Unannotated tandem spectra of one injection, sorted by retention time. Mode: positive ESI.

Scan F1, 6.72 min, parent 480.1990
mz,intensity
117.061,13
133.072,13
149.033,14
170.117,14
183.154,13
189.062,22
194.059,15
204.145,13
207.063,81
207.077,43
238.154,12
239.160,14
256.156,15
265.106,100
266.107,13
266.229,16
288.158,18
326.293,14
340.378,14
439.150,16
450.764,15
480.198,14

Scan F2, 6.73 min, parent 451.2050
mz,intensity
114.074,35
145.064,34
160.077,61
168.084,55
237.114,52
254.214,79
259.091,29
279.212,40
285.124,55
292.153,42
293.176,30
294.248,51
334.221,32
335.155,31
335.171,40
362.129,51
363.212,40
369.133,31
370.221,48
390.252,41
415.222,35
433.269,100

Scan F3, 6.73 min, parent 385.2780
mz,intensity
101.047,18
114.092,100
135.081,11
138.134,13
138.140,17
166.120,39
166.129,25
174.024,14
182.122,14
184.167,23
184.177,36
215.185,16
220.981,19
257.159,12
261.120,11
264.172,18
273.147,16
303.194,17
340.177,36
344.134,11
345.168,11
368.191,11

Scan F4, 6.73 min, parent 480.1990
mz,intensity
114.091,31
114.097,28
123.083,43
149.028,62
170.122,37
183.087,29
187.111,29
189.058,50
198.116,35
207.066,89
208.081,43
256.151,41
256.162,51
265.104,100
265.117,84
266.109,53
348.177,40
363.221,29
380.283,28
393.308,32
421.183,38
421.259,30

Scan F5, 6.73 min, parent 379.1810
mz,intensity
83.064,49
100.110,61
114.101,62
121.099,44
125.101,65
196.176,61
217.178,42
224.146,41
252.187,52
265.090,43
265.190,44
267.131,49
271.126,46
281.180,48
290.212,50
293.122,66
319.184,50
320.127,68
321.159,42
321.212,100
324.015,43
330.191,67

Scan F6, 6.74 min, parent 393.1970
mz,intensity
93.075,16
109.068,30
114.095,58
128.075,41
138.137,19
157.100,33
184.924,20
196.171,26
209.093,29
237.113,32
251.076,20
293.167,19
305.203,27
309.252,19
311.181,34
329.156,20
335.173,19
336.249,19
353.072,26
365.229,22
375.218,20
393.195,100

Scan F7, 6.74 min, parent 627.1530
mz,intensity
174.061,30
179.110,17
207.059,18
207.069,26
207.078,12
229.046,77
229.062,24
265.107,100
289.068,15
345.192,16
385.217,12
391.224,15
413.119,29
461.152,18
487.655,13
556.401,13
574.222,12
583.299,15
584.401,26
593.274,15
609.368,20
622.426,14

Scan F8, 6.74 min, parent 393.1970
mz,intensity
100.114,50
114.089,88
155.131,45
167.077,54
176.078,99
185.081,84
193.125,39
204.183,74
209.109,38
219.096,42
249.140,43
249.151,95
267.122,39
291.159,62
304.752,38
311.181,100
312.254,40
333.168,42
335.172,68
335.193,73
351.204,38
375.217,83

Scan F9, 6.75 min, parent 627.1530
mz,intensity
207.063,13
229.050,100
265.107,86
288.183,11
305.040,7
317.062,8
320.174,11
343.114,11
348.170,7
358.276,7
363.229,10
382.204,8
392.191,8
413.120,15
413.135,41
455.268,9
461.957,13
462.328,7
466.446,8
511.333,15
569.847,10
609.393,7

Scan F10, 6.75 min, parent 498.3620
mz,intensity
114.034,35
114.090,65
135.087,43
143.088,37
166.121,35
166.131,100
224.122,35
227.180,37
228.158,54
228.169,43
239.108,48
245.075,51
253.151,51
254.221,38
261.075,44
366.317,69
377.127,37
397.285,38
420.853,35
436.280,45
452.293,44
498.360,64

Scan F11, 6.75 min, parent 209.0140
mz,intensity
84.959,11
93.033,11
108.019,18
108.025,14
120.022,9
121.028,14
123.007,27
123.013,11
125.059,8
125.065,9
135.007,17
136.015,100
136.023,37
138.031,55
138.037,24
149.024,10
165.075,8
166.026,38
166.036,13
178.084,9
179.032,14
181.050,16

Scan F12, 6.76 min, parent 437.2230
mz,intensity
81.077,60
97.069,53
114.096,45
123.080,51
137.063,47
170.066,48
182.159,49
254.131,80
272.156,54
281.106,45
281.137,66
281.946,74
295.157,49
303.091,56
341.242,85
349.149,51
355.064,100
391.225,78
391.257,45
405.085,52
419.197,66
419.243,64

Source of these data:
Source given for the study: cover crops
Preparation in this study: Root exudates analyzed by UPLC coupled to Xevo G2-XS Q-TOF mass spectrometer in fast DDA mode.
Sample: material: root exudate
Title: CoverCrop RootExudates LCMS/MS DDA
Tags: cover crops
MassIVE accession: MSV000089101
